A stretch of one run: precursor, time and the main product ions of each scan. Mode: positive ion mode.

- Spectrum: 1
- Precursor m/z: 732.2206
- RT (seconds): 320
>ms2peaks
221.1466 [9]
177.1187 [42]
155.1047 [13]
146.0992 [19]
134.0943 [7]
133.0909 [100]
131.0752 [7]
124.0853 [36]
117.0956 [6]
102.0716 [35]
89.0634 [60]
87.0478 [15]
80.0581 [12]
73.0318 [13]
END

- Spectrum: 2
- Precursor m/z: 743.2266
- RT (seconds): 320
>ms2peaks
221.1466 [9]
177.1187 [45]
155.1047 [14]
146.0991 [20]
134.0941 [6]
133.0909 [100]
131.0751 [7]
124.0853 [36]
117.0955 [7]
102.0717 [31]
89.0634 [58]
87.0478 [14]
80.0580 [11]
73.0318 [11]
END

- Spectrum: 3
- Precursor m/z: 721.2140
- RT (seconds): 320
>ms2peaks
221.1460 [8]
177.1187 [40]
155.1050 [11]
146.0992 [18]
134.0941 [6]
133.0909 [100]
131.0748 [8]
124.0854 [35]
117.0957 [6]
102.0716 [31]
89.0635 [57]
87.0475 [14]
80.0579 [13]
73.0318 [11]
END

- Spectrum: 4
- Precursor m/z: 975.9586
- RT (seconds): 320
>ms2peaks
221.1465 [14]
199.1326 [7]
177.1187 [53]
175.1029 [10]
168.1132 [9]
155.1049 [13]
146.0991 [17]
133.0909 [100]
131.0753 [9]
124.0854 [22]
117.0952 [9]
102.0717 [18]
89.0634 [47]
87.0476 [13]
END

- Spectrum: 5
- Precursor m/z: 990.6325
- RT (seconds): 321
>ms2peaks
221.1467 [14]
199.1321 [7]
177.1185 [51]
175.1024 [9]
168.1134 [7]
155.1044 [13]
146.0992 [17]
133.0909 [100]
131.0752 [9]
124.0853 [21]
117.0954 [8]
102.0716 [17]
89.0634 [43]
87.0478 [13]
END

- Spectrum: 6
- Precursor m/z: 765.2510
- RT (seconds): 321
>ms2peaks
221.1489 [9]
177.1207 [45]
168.1150 [7]
155.1066 [14]
146.1009 [20]
133.0925 [100]
131.0768 [8]
124.0867 [36]
117.0967 [7]
102.0728 [32]
89.0645 [60]
87.0488 [15]
80.0590 [11]
73.0327 [12]
END

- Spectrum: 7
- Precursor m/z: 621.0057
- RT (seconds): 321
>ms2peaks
221.1492 [6]
177.1208 [37]
155.1066 [11]
146.1009 [17]
134.0959 [6]
133.0925 [100]
131.0767 [6]
124.0868 [38]
117.0969 [5]
102.0728 [40]
89.0645 [67]
87.0488 [16]
80.0590 [16]
73.0327 [20]
END

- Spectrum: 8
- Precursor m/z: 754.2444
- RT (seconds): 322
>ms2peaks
221.1491 [8]
177.1209 [40]
155.1065 [14]
146.1009 [20]
134.0962 [7]
133.0926 [100]
131.0767 [7]
124.0867 [36]
117.0969 [8]
102.0728 [33]
89.0645 [59]
87.0488 [15]
80.0589 [11]
73.0326 [10]
END

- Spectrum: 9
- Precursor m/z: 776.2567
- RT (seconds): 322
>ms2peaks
221.1489 [9]
177.1208 [45]
168.1152 [7]
155.1067 [14]
146.1009 [21]
133.0925 [100]
131.0768 [8]
124.0869 [35]
117.0969 [7]
102.0728 [30]
89.0645 [55]
87.0488 [14]
80.0590 [11]
73.0326 [10]
END

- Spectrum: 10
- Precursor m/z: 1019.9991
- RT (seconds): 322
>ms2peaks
221.1490 [16]
199.1354 [8]
177.1206 [53]
175.1046 [9]
168.1156 [9]
155.1068 [13]
146.1011 [18]
133.0926 [100]
131.0767 [9]
124.0868 [21]
117.0971 [9]
102.0727 [16]
89.0646 [45]
87.0487 [14]
END

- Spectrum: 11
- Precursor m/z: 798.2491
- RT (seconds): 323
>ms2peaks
221.1428 [10]
177.1156 [45]
168.1102 [8]
155.1023 [14]
146.0968 [21]
133.0886 [100]
131.0730 [8]
124.0833 [35]
117.0936 [7]
102.0699 [29]
89.0619 [56]
87.0463 [16]
80.0567 [10]
73.0305 [10]
END

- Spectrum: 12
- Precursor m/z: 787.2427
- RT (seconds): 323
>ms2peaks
221.1428 [10]
177.1157 [43]
168.1102 [8]
155.1020 [15]
146.0967 [21]
134.0921 [7]
133.0886 [100]
131.0731 [7]
124.0832 [35]
102.0699 [32]
89.0620 [54]
87.0462 [14]
80.0566 [10]
73.0304 [10]
END

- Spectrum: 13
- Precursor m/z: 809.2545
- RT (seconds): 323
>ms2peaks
221.1428 [10]
177.1158 [47]
168.1104 [8]
155.1022 [14]
146.0968 [21]
133.0887 [100]
131.0729 [8]
124.0833 [36]
117.0936 [8]
102.0699 [29]
89.0620 [55]
87.0463 [14]
80.0568 [9]
73.0305 [9]
END

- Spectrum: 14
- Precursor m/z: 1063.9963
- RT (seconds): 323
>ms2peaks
221.1427 [16]
177.1157 [54]
175.1001 [10]
168.1105 [8]
155.1025 [11]
146.0970 [16]
134.0927 [7]
133.0888 [100]
131.0728 [11]
124.0834 [20]
117.0935 [9]
102.0699 [15]
89.0620 [45]
87.0463 [14]
END

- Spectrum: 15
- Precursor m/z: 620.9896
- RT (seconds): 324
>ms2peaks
221.1423 [6]
177.1158 [37]
155.1021 [11]
146.0968 [17]
134.0922 [6]
133.0887 [100]
131.0730 [6]
124.0833 [36]
117.0936 [6]
102.0698 [44]
89.0619 [72]
87.0462 [19]
80.0568 [18]
73.0305 [21]
END

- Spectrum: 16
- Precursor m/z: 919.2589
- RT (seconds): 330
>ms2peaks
221.1264 [12]
177.1031 [48]
175.0869 [8]
168.0980 [8]
155.0913 [14]
146.0864 [21]
133.0792 [100]
131.0637 [8]
124.0743 [30]
117.0851 [8]
102.0627 [22]
89.0556 [48]
87.0401 [13]
80.0508 [8]
END

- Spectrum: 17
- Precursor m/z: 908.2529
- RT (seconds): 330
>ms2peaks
221.1268 [12]
177.1029 [51]
168.0984 [8]
155.0909 [15]
146.0863 [21]
134.0824 [7]
133.0792 [100]
131.0632 [8]
124.0742 [30]
117.0854 [9]
102.0627 [23]
89.0556 [47]
87.0398 [14]
80.0510 [8]
END

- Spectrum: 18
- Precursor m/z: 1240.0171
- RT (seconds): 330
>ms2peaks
221.1268 [16]
177.1029 [50]
175.0877 [13]
168.0989 [8]
155.0905 [6]
146.0866 [12]
134.0828 [7]
133.0793 [100]
131.0634 [10]
124.0744 [13]
117.0853 [9]
102.0624 [7]
89.0555 [44]
87.0398 [14]
END

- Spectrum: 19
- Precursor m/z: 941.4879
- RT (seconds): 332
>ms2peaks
221.1192 [16]
177.0968 [58]
168.0923 [9]
166.0757 [10]
155.0853 [12]
146.0810 [19]
144.0643 [11]
133.0745 [100]
131.0591 [11]
124.0697 [28]
117.0808 [9]
102.0589 [20]
89.0523 [49]
87.0371 [15]
END

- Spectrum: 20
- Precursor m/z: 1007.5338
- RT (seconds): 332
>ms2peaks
221.1222 [16]
177.0992 [55]
175.0836 [10]
166.0780 [11]
155.0876 [11]
146.0833 [19]
144.0666 [10]
133.0764 [100]
131.0605 [10]
124.0719 [24]
117.0828 [10]
102.0605 [20]
89.0536 [54]
87.0382 [15]
END

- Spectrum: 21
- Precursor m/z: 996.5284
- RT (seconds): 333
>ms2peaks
221.1224 [17]
177.0993 [56]
175.0830 [10]
166.0786 [14]
155.0878 [9]
146.0832 [20]
144.0665 [12]
133.0765 [100]
131.0602 [10]
124.0716 [23]
117.0829 [9]
102.0605 [16]
89.0537 [51]
87.0381 [15]
END

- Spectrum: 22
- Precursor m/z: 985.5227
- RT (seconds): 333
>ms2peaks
221.1223 [15]
188.0895 [10]
177.0994 [52]
168.0948 [10]
166.0785 [13]
155.0881 [13]
146.0832 [19]
144.0663 [13]
133.0762 [100]
131.0611 [10]
124.0717 [21]
102.0607 [19]
89.0536 [49]
87.0382 [16]
END

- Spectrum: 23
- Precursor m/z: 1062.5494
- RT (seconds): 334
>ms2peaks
221.1203 [17]
188.0878 [11]
177.0978 [59]
175.0823 [12]
166.0769 [19]
146.0822 [16]
144.0654 [21]
133.0753 [100]
131.0595 [10]
124.0709 [18]
117.0816 [12]
102.0595 [11]
89.0531 [53]
87.0376 [19]
END

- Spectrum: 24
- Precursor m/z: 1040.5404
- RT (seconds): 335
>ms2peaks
221.1202 [15]
188.0879 [13]
177.0982 [52]
175.0822 [10]
166.0769 [21]
155.0865 [10]
146.0824 [16]
144.0655 [21]
133.0754 [100]
131.0599 [10]
124.0715 [17]
102.0590 [12]
89.0530 [47]
87.0376 [11]
END

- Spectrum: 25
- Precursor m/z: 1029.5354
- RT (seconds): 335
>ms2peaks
221.1205 [17]
210.0985 [11]
188.0885 [15]
177.0979 [58]
168.0934 [11]
166.0771 [23]
155.0864 [10]
146.0816 [17]
144.0653 [20]
133.0753 [100]
124.0709 [16]
102.0599 [12]
89.0533 [43]
87.0378 [12]
END

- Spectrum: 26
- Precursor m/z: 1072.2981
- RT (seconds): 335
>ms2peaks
221.1204 [20]
210.0995 [13]
188.0892 [14]
177.0980 [55]
175.0824 [12]
166.0767 [28]
146.0828 [12]
144.0655 [21]
133.0754 [100]
124.0714 [17]
117.0822 [12]
102.0596 [13]
89.0532 [53]
87.0371 [13]
END

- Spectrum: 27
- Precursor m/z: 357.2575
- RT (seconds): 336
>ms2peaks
357.2565 [100]
215.1668 [77]
201.1510 [59]
175.1372 [43]
161.1232 [72]
149.1236 [70]
147.1084 [85]
135.1080 [71]
133.0930 [72]
121.0938 [49]
119.0783 [45]
109.0946 [65]
107.0793 [46]
95.0802 [59]
END

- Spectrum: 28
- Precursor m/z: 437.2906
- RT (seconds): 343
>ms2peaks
437.2915 [28]
340.2217 [14]
339.2219 [53]
321.2085 [11]
277.1944 [24]
276.1912 [100]
275.2078 [10]
268.2037 [12]
267.2006 [58]
222.1792 [9]
205.1732 [15]
204.1704 [78]
125.0941 [12]
123.0766 [11]
END

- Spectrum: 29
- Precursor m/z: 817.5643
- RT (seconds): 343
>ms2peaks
373.2654 [17]
355.2555 [34]
221.1354 [14]
210.1122 [11]
188.0995 [21]
177.1083 [58]
166.0862 [27]
146.0900 [18]
144.0733 [26]
133.0830 [100]
124.0779 [33]
102.0657 [24]
89.0580 [54]
87.0423 [12]
END

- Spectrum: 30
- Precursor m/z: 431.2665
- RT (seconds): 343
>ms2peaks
431.2681 [100]
429.3009 [4]
429.2496 [14]
211.1441 [4]
209.0725 [7]
171.1158 [4]
159.1143 [4]
139.0044 [5]
133.0957 [4]
131.0835 [5]
125.0558 [5]
109.0642 [4]
97.0614 [7]
93.0700 [5]
END

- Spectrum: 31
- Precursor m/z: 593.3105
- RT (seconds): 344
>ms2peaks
468.2302 [10]
344.1580 [11]
343.1511 [16]
304.1618 [11]
303.1584 [52]
181.0975 [10]
180.0948 [100]
177.1050 [14]
146.0880 [6]
133.0808 [30]
124.0740 [15]
102.0635 [12]
89.0566 [22]
73.0261 [7]
END

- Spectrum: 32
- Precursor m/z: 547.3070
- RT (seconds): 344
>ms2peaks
422.2280 [17]
303.1575 [32]
297.1475 [20]
257.1549 [26]
221.1300 [8]
180.0948 [100]
177.1052 [21]
166.0818 [8]
134.0889 [19]
133.0805 [43]
124.0741 [22]
102.0636 [17]
89.0563 [34]
73.0260 [11]
END

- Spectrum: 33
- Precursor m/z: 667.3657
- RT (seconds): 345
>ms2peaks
221.1291 [13]
188.0958 [9]
177.1053 [51]
168.1003 [12]
166.0836 [15]
146.0884 [25]
144.0709 [20]
133.0807 [100]
124.0758 [40]
102.0638 [32]
89.0566 [66]
87.0412 [14]
80.0521 [12]
73.0264 [18]
END

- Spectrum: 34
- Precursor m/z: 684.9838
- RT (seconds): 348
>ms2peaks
221.1423 [16]
188.1067 [11]
177.1158 [50]
168.1106 [11]
166.0933 [21]
146.0967 [21]
144.0800 [21]
133.0888 [100]
124.0832 [36]
102.0700 [33]
89.0620 [62]
87.0462 [15]
80.0569 [11]
73.0305 [14]
END

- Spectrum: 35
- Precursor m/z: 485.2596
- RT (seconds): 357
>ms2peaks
485.2581 [2]
483.2466 [3]
471.3033 [3]
426.1862 [12]
413.2991 [3]
324.1576 [6]
267.1125 [2]
251.1220 [4]
209.0764 [4]
197.0751 [2]
163.1115 [11]
162.1094 [100]
123.0383 [3]
103.0369 [3]
END

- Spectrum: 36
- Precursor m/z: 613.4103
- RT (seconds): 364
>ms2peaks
237.1089 [21]
223.0931 [16]
181.0818 [19]
177.1111 [29]
166.0869 [31]
137.0582 [18]
133.0848 [53]
131.0697 [100]
124.0795 [26]
123.0794 [13]
123.0400 [17]
103.0750 [16]
102.0682 [27]
89.0605 [30]
END

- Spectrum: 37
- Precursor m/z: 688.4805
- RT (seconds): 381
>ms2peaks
621.4117 [25]
369.1873 [9]
311.1451 [8]
255.1203 [10]
197.0768 [13]
195.0996 [9]
189.1103 [10]
181.0838 [13]
177.1110 [10]
137.0562 [11]
131.0697 [100]
123.0419 [13]
103.0754 [10]
89.0596 [9]
END

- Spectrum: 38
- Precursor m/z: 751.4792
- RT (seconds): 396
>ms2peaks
751.4796 [100]
680.4556 [4]
679.4572 [11]
437.1877 [2]
435.2201 [2]
337.1062 [2]
223.0917 [2]
209.0774 [2]
197.0789 [2]
177.1100 [2]
133.0865 [3]
131.0709 [2]
123.0796 [2]
123.0415 [4]
END

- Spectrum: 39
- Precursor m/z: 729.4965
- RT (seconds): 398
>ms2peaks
327.1397 [10]
267.1192 [11]
255.1202 [19]
223.0927 [16]
209.0786 [28]
197.0790 [13]
195.1005 [14]
137.0565 [18]
133.0858 [18]
131.0699 [100]
123.0794 [12]
123.0411 [24]
113.0591 [11]
103.0766 [24]
END

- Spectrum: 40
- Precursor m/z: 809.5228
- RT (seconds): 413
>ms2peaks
809.5225 [100]
738.5032 [1]
737.5038 [8]
341.1579 [2]
267.1230 [2]
255.1211 [2]
211.0934 [2]
209.0779 [2]
197.0805 [2]
137.0957 [2]
131.0701 [2]
123.0794 [1]
123.0416 [2]
97.0662 [1]
END

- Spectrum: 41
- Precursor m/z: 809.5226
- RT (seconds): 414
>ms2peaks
809.5237 [100]
807.4038 [1]
738.4988 [2]
737.4985 [4]
341.1513 [1]
255.1210 [2]
237.1062 [1]
209.0807 [2]
197.0766 [1]
193.0815 [1]
139.0059 [2]
137.0590 [2]
131.0702 [2]
97.0669 [1]
END

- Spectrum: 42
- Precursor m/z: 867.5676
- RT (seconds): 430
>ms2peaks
867.5662 [100]
365.1357 [8]
269.1349 [2]
255.1213 [2]
235.1356 [2]
223.0941 [2]
211.0917 [2]
209.0769 [2]
197.0775 [2]
193.0840 [2]
181.0818 [2]
169.0847 [2]
123.0815 [3]
123.0425 [3]
END

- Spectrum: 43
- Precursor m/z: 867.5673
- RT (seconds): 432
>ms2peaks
867.5679 [100]
467.2210 [4]
425.2160 [4]
367.1714 [4]
365.1390 [8]
267.1196 [4]
221.1163 [3]
209.0793 [5]
197.0769 [4]
181.0821 [5]
179.0682 [5]
138.0629 [3]
123.0420 [6]
111.0800 [3]
END

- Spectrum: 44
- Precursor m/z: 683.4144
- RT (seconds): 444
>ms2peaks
683.4114 [100]
680.4114 [5]
679.9285 [8]
365.1417 [4]
291.2340 [5]
237.1126 [4]
209.0784 [5]
195.0989 [4]
177.1142 [4]
166.0916 [6]
144.0781 [5]
137.0579 [5]
133.0862 [11]
123.0421 [4]
END

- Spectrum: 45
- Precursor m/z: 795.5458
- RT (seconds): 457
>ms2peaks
795.5456 [100]
792.5926 [1]
403.1977 [1]
381.1950 [1]
255.1194 [1]
253.1059 [1]
237.1098 [1]
223.0931 [1]
211.0931 [1]
197.0788 [2]
137.0580 [1]
133.0852 [1]
123.0414 [1]
97.0660 [1]
END

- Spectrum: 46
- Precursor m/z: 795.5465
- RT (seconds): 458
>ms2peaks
795.5463 [100]
381.1878 [1]
271.1199 [1]
251.1259 [1]
237.1112 [1]
209.0804 [1]
197.0781 [1]
195.0996 [1]
181.0855 [1]
177.1119 [1]
139.0745 [1]
137.0567 [1]
123.0818 [1]
123.0421 [1]
END

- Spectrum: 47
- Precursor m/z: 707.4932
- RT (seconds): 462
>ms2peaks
707.4922 [100]
705.4335 [1]
705.3662 [1]
329.1587 [1]
267.1216 [1]
255.1199 [1]
237.1114 [1]
197.0774 [1]
177.0905 [1]
137.0583 [1]
133.0870 [1]
123.0804 [1]
123.0419 [1]
END

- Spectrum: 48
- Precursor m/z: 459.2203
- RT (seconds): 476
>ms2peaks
457.3495 [100]
269.1356 [6]
255.1200 [7]
237.1061 [4]
197.0770 [9]
195.1000 [5]
183.0652 [5]
181.0827 [6]
165.0898 [27]
137.0584 [5]
123.0807 [9]
123.0427 [11]
121.0626 [5]
97.0663 [4]
END

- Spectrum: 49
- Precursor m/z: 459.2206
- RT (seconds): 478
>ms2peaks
457.3492 [100]
329.1563 [4]
255.1212 [6]
197.0775 [7]
181.0834 [5]
179.0676 [4]
165.0915 [19]
139.0744 [4]
137.0581 [6]
123.0802 [4]
123.0413 [9]
121.1008 [4]
109.1007 [3]
97.0654 [4]
END

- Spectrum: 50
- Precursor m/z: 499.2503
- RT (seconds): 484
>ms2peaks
497.2708 [76]
295.1518 [54]
267.1197 [62]
255.1180 [62]
251.1253 [54]
237.1126 [72]
197.0747 [41]
195.0989 [47]
193.0829 [50]
181.0822 [53]
179.1070 [52]
123.0792 [52]
123.0412 [100]
97.0662 [55]
END

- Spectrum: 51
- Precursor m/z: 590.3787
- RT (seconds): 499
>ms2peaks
590.3795 [100]
555.3730 [13]
554.8696 [33]
554.3687 [40]
329.1558 [18]
255.1178 [15]
237.1081 [10]
197.0761 [16]
193.0847 [12]
181.0810 [18]
137.0570 [13]
131.0697 [9]
123.0811 [10]
123.0415 [22]
END

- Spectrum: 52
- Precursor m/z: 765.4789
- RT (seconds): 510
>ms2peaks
765.4761 [100]
729.9673 [7]
729.4668 [7]
387.1938 [6]
255.1194 [6]
237.1074 [7]
209.0788 [7]
197.0780 [9]
181.0832 [7]
177.0865 [5]
137.0573 [7]
131.0695 [12]
123.0410 [8]
117.0903 [6]
END

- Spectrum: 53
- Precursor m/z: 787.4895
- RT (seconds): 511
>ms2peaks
787.4898 [100]
785.3951 [12]
255.1199 [16]
253.1025 [12]
237.1104 [12]
221.1186 [12]
211.0945 [11]
209.0796 [16]
197.0795 [16]
181.0852 [15]
137.0570 [22]
131.0707 [13]
123.0788 [15]
123.0410 [24]
END

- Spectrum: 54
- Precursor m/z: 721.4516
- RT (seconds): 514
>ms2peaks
721.4504 [100]
685.4432 [8]
341.1547 [8]
255.1197 [7]
235.1282 [7]
223.0923 [7]
211.0935 [8]
197.0783 [10]
195.0990 [7]
181.0831 [11]
177.0885 [7]
137.0579 [7]
131.0703 [8]
123.0415 [9]
END

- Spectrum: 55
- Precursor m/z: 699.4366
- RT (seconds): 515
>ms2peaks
699.4375 [100]
663.4263 [19]
367.1688 [16]
329.1543 [14]
325.1597 [13]
267.1206 [13]
223.0915 [12]
211.0930 [13]
209.0776 [23]
197.0767 [19]
195.0992 [14]
137.0573 [19]
131.0696 [20]
123.0413 [27]
END

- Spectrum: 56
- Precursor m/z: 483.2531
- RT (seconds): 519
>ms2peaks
483.2512 [61]
481.2684 [64]
295.1511 [58]
267.1200 [77]
238.1131 [55]
237.1091 [95]
235.0928 [54]
223.0941 [66]
209.0784 [93]
181.0837 [98]
179.0656 [62]
137.0948 [55]
123.0425 [100]
121.0629 [61]
END

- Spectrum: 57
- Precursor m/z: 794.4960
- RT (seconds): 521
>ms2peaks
794.4951 [100]
758.9899 [9]
758.4882 [7]
329.1560 [8]
255.1178 [8]
209.0787 [9]
197.0779 [8]
195.0986 [7]
181.0831 [9]
157.1227 [6]
131.0692 [17]
123.0804 [7]
123.0405 [9]
97.0649 [5]
END

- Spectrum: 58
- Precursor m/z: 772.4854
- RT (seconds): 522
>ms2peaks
772.4803 [100]
736.9739 [7]
736.4689 [6]
415.1913 [5]
385.1817 [5]
329.1562 [5]
295.1481 [7]
255.1201 [6]
223.0937 [5]
209.0769 [8]
181.0806 [6]
137.0554 [8]
131.0694 [14]
123.0401 [9]
END

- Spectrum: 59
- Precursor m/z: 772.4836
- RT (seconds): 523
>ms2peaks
772.4821 [100]
736.4705 [6]
255.1142 [5]
237.1095 [8]
223.0941 [6]
209.0767 [8]
197.0774 [8]
195.1001 [8]
181.0822 [7]
179.1023 [5]
137.0572 [5]
131.0691 [9]
123.0406 [15]
97.0636 [5]
END

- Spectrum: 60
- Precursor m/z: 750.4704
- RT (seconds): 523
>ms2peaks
750.4695 [100]
714.4559 [8]
403.1867 [5]
385.1778 [5]
329.1539 [7]
255.1183 [5]
237.1088 [6]
209.0767 [6]
195.0995 [6]
193.0812 [5]
157.1199 [7]
137.0548 [8]
131.0696 [11]
123.0406 [11]
END

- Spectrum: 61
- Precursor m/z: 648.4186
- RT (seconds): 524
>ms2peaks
648.4207 [100]
645.3979 [9]
613.4138 [10]
612.9131 [18]
612.4063 [30]
341.1545 [10]
329.1553 [17]
311.1454 [8]
209.0780 [11]
197.0748 [10]
181.0806 [11]
137.0563 [10]
131.0702 [8]
123.0405 [19]
END

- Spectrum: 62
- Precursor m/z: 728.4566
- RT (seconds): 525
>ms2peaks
728.4553 [100]
692.4460 [7]
383.1667 [5]
329.1567 [6]
295.1498 [6]
255.1197 [8]
237.1108 [5]
209.0762 [9]
197.0778 [5]
181.0801 [6]
157.1220 [5]
137.0561 [7]
131.0691 [10]
123.0408 [14]
END

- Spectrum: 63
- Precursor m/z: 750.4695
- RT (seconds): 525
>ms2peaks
750.4670 [100]
714.4589 [8]
415.1888 [8]
387.1917 [8]
255.1182 [14]
237.1097 [9]
223.0919 [13]
209.0775 [10]
197.0779 [18]
195.0995 [10]
181.0813 [9]
137.0570 [11]
131.0692 [12]
123.0406 [26]
END

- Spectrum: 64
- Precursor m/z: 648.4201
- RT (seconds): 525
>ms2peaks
648.4188 [100]
645.4024 [11]
613.4221 [11]
612.9110 [14]
612.4091 [26]
329.1542 [21]
255.1188 [16]
197.0782 [25]
195.0979 [12]
181.0822 [13]
179.1036 [11]
137.0574 [18]
131.0681 [14]
123.0405 [31]
END

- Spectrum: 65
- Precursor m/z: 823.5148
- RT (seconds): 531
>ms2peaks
823.5147 [100]
821.4514 [5]
459.2176 [5]
403.1938 [5]
329.1537 [7]
311.1461 [5]
255.1179 [7]
211.0933 [5]
209.0784 [5]
197.0800 [8]
195.0987 [6]
157.1214 [6]
131.0687 [9]
123.0416 [11]
END

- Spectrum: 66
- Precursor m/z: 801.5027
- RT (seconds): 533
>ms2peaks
801.5008 [100]
443.2226 [5]
385.1818 [6]
369.1857 [6]
237.1062 [7]
209.0779 [6]
197.0729 [7]
195.0999 [6]
181.0828 [6]
157.1204 [7]
137.0574 [6]
131.0693 [12]
123.0796 [12]
123.0406 [13]
END

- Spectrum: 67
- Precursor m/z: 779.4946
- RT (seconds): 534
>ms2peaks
779.4865 [100]
415.1853 [5]
403.1909 [8]
385.1794 [5]
237.1082 [6]
211.0935 [7]
209.0771 [7]
197.0776 [11]
195.0973 [9]
181.0819 [8]
157.1224 [7]
137.0562 [9]
131.0698 [7]
123.0399 [11]
END

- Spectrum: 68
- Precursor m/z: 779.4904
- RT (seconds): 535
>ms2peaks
779.4878 [100]
743.4749 [5]
403.1860 [6]
283.1124 [5]
255.1192 [8]
237.1077 [5]
211.0920 [6]
209.0773 [5]
197.0764 [10]
157.1214 [7]
139.0728 [5]
137.0569 [7]
131.0700 [7]
123.0408 [7]
END

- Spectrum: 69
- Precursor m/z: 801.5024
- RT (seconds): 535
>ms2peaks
801.4966 [100]
441.2120 [12]
367.1722 [11]
267.1170 [14]
255.1190 [12]
237.1048 [18]
223.0939 [13]
209.0772 [17]
197.0763 [20]
195.0970 [17]
179.1021 [13]
137.0550 [13]
131.0700 [14]
123.0404 [36]
END

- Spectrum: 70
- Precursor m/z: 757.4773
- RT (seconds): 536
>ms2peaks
757.4751 [100]
399.1984 [6]
397.1764 [7]
369.1812 [7]
255.1165 [10]
237.1067 [9]
223.0946 [6]
209.0770 [8]
197.0757 [9]
195.0964 [7]
181.0826 [8]
137.0566 [6]
131.0686 [10]
123.0397 [11]
END

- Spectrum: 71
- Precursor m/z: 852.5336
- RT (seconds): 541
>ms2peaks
852.5308 [100]
817.0270 [6]
381.1813 [6]
329.1558 [5]
255.1176 [8]
253.1007 [6]
209.0752 [10]
197.0765 [7]
181.0797 [10]
137.0558 [9]
131.0696 [20]
123.0790 [7]
123.0408 [11]
117.0911 [6]
END

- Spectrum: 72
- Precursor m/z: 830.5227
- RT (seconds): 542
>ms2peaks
830.5196 [100]
795.0097 [7]
794.5126 [7]
367.1685 [6]
255.1157 [6]
237.1080 [8]
209.0754 [10]
197.0755 [11]
181.0815 [9]
137.0562 [9]
131.0690 [12]
123.0413 [15]
117.0898 [10]
97.0646 [6]
END

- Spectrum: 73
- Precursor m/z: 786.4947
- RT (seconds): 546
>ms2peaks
786.4933 [100]
399.1921 [6]
385.1790 [6]
367.1668 [8]
329.1526 [7]
255.1170 [9]
237.1070 [11]
223.0923 [7]
209.0773 [10]
197.0760 [10]
195.0973 [10]
181.0822 [11]
179.1029 [7]
123.0413 [13]
END

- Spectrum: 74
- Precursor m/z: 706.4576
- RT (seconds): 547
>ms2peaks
706.4589 [100]
670.9513 [22]
670.4483 [28]
385.1777 [12]
329.1554 [21]
255.1207 [13]
237.1081 [14]
209.0758 [14]
197.0758 [18]
195.0973 [20]
181.0826 [11]
137.0553 [16]
131.0697 [16]
123.0402 [17]
END

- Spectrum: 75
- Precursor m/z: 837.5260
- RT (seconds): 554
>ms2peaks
837.5251 [100]
835.4190 [8]
459.2121 [7]
253.1033 [7]
237.1074 [7]
223.0920 [8]
211.0902 [9]
197.0758 [9]
195.0969 [7]
181.0819 [10]
137.0559 [10]
131.0687 [10]
123.0402 [14]
117.0888 [9]
END

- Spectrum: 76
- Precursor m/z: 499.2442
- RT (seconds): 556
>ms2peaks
295.1479 [38]
267.1167 [34]
255.1171 [36]
237.1077 [53]
235.1268 [27]
209.0760 [30]
197.0751 [32]
195.0962 [43]
193.0815 [39]
181.0816 [50]
179.1044 [27]
137.0554 [39]
123.0800 [45]
123.0407 [100]
END

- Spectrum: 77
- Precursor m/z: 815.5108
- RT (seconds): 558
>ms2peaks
815.5078 [100]
813.4052 [16]
441.2019 [16]
381.1830 [17]
329.1517 [16]
255.1163 [19]
253.1014 [20]
237.1067 [23]
223.0923 [24]
209.0755 [21]
197.0741 [32]
195.0970 [20]
123.0787 [24]
123.0400 [29]
END

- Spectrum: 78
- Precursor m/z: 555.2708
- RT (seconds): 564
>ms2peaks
552.6317 [48]
311.1449 [43]
309.1257 [30]
295.1459 [30]
295.1142 [42]
267.1191 [30]
237.1064 [100]
209.0770 [37]
195.0968 [42]
181.0828 [69]
179.0674 [32]
137.0564 [34]
123.0792 [30]
123.0395 [81]
END

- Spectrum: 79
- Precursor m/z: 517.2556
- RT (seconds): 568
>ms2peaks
515.3998 [100]
515.2779 [24]
271.1131 [27]
267.1163 [37]
255.1150 [42]
237.1091 [43]
223.0923 [26]
197.0772 [34]
195.0968 [28]
183.0602 [25]
181.0833 [44]
179.1018 [24]
123.0796 [28]
123.0405 [58]
END

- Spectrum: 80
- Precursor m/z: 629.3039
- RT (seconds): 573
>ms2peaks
627.3226 [34]
385.1808 [29]
341.1543 [36]
329.1525 [95]
323.1411 [35]
295.1459 [32]
255.1180 [48]
237.1064 [45]
209.0748 [33]
197.0762 [75]
195.0966 [58]
181.0812 [62]
137.0556 [39]
123.0397 [100]
END

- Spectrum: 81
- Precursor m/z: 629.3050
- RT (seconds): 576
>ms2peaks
627.4862 [29]
341.1533 [25]
329.1508 [76]
313.1551 [29]
311.1420 [33]
255.1155 [59]
251.1209 [25]
237.1070 [28]
209.0754 [63]
197.0744 [50]
183.0594 [23]
181.0817 [44]
137.0557 [39]
123.0397 [100]
END

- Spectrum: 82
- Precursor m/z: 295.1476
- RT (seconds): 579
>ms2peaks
295.1474 [15]
293.1325 [29]
237.1069 [100]
235.1250 [16]
195.0970 [28]
179.1048 [12]
179.0642 [68]
137.0933 [14]
123.0785 [35]
123.0403 [32]
119.0844 [22]
109.1002 [12]
107.0833 [11]
97.0652 [15]
END

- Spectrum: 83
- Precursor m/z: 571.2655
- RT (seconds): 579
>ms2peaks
329.1523 [51]
325.1570 [37]
311.1415 [49]
255.1146 [56]
253.1006 [41]
237.1057 [51]
209.0753 [37]
197.0761 [48]
195.0954 [43]
181.0818 [70]
177.0864 [33]
137.0563 [58]
123.0772 [34]
123.0395 [100]
END

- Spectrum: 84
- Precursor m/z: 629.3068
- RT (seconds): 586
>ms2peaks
341.1510 [43]
329.1529 [89]
323.1433 [40]
311.1429 [57]
237.1074 [43]
209.0770 [55]
197.0766 [49]
195.0987 [44]
193.0828 [38]
183.0608 [42]
181.0818 [56]
137.0557 [62]
123.0789 [39]
123.0400 [100]
END

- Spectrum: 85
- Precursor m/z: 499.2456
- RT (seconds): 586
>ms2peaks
499.2461 [37]
497.2685 [41]
295.1478 [47]
255.1178 [39]
251.1213 [46]
237.1073 [64]
223.0903 [40]
209.0777 [41]
195.0964 [65]
193.0801 [40]
181.0800 [73]
179.0649 [43]
137.0562 [36]
123.0401 [100]
END

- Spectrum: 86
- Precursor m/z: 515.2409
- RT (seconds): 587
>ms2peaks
513.4053 [37]
325.1578 [26]
267.1155 [28]
255.1176 [41]
251.1227 [34]
237.1057 [39]
211.0903 [36]
209.0774 [42]
197.0761 [45]
195.0977 [43]
181.0819 [61]
137.0555 [43]
123.0794 [31]
123.0403 [100]
END

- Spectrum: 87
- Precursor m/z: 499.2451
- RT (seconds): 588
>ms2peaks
295.1466 [41]
267.1150 [37]
255.1179 [56]
251.1234 [44]
237.1068 [70]
235.1264 [41]
223.0902 [41]
209.0767 [49]
195.0961 [57]
181.0817 [77]
179.0657 [40]
137.0570 [55]
123.0778 [55]
123.0401 [100]
END

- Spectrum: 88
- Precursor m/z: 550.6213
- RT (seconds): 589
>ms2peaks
550.6220 [100]
295.1432 [3]
295.1158 [4]
293.1328 [4]
255.1170 [3]
251.1236 [4]
237.1082 [6]
197.0766 [6]
181.0800 [4]
137.0563 [5]
123.0782 [4]
123.0405 [12]
109.0997 [4]
97.0638 [4]
END

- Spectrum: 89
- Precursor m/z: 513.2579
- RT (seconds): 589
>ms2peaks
267.1176 [44]
255.1172 [41]
251.1231 [48]
251.0860 [30]
237.1087 [34]
209.0762 [65]
197.0762 [34]
195.0975 [47]
193.0815 [30]
181.0808 [61]
163.0713 [30]
137.0555 [35]
123.0783 [40]
123.0403 [100]
END

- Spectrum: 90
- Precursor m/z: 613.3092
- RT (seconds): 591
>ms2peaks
341.1525 [58]
329.1534 [52]
311.1427 [47]
295.1470 [54]
255.1192 [44]
237.1076 [56]
209.0758 [47]
197.0765 [51]
195.0974 [58]
193.0802 [48]
181.0822 [70]
137.0559 [54]
123.0788 [41]
123.0404 [100]
END

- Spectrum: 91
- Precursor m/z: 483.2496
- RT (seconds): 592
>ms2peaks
481.2361 [52]
295.1469 [69]
267.1168 [48]
255.1182 [51]
251.1224 [48]
237.1072 [94]
235.1297 [48]
223.0894 [45]
209.0751 [80]
195.0970 [46]
181.0802 [65]
179.0643 [51]
123.0794 [55]
123.0401 [100]
END

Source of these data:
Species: Homo sapiens
Acquired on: maXis
Study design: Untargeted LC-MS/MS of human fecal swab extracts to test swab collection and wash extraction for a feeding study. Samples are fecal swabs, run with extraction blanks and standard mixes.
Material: feces (swab extract)
Method: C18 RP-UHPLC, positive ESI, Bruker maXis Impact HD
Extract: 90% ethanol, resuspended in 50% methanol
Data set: feeding study
Keywords: human, fecal, swab wash test
